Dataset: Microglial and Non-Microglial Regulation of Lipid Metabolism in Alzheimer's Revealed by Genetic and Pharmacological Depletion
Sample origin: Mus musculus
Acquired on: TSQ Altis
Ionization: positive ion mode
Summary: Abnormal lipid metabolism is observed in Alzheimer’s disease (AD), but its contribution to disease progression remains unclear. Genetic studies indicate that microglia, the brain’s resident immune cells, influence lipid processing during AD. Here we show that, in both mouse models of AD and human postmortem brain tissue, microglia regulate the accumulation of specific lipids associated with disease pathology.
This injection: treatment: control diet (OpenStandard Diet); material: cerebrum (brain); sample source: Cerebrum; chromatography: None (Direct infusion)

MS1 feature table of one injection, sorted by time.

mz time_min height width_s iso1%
844.7 0.06 8.9e4 8 -
528.0 0.07 4.3e5 10 -
555.9 0.07 1.8e5 6 -
771.7 0.07 4.8e4 10 -
520.4 0.09 2.3e5 11 -
574.1 0.11 4.0e5 10 -
621.8 0.11 2.0e5 6 -
759.7 0.11 7.6e4 7 -
618.9 0.12 5.4e5 7 -
707.4 0.12 9.2e4 8 -
616.2 0.14 2.8e5 7 -
688.3 0.14 6.7e4 14 -
798.8 0.14 4.4e4 7 -
669.6 0.15 2.4e5 8 -
703.1 0.15 1.2e5 5 -
686.8 0.15 5.2e4 6 -
629.8 0.17 7.0e4 3 -
665.9 0.17 6.8e4 7 -
485.1 0.19 1.8e5 4 -
715.8 0.19 4.6e4 10 -
719.7 0.19 4.3e4 11 -
539.9 0.20 9.0e4 5 -
664.6 0.20 6.2e4 4 -
792.9 0.20 4.8e4 9 -
602.4 0.22 9.8e4 4 -
495.5 0.22 6.6e4 6 -
692.4 0.23 9.1e4 4 -
799.8 0.25 2.4e4 4 -
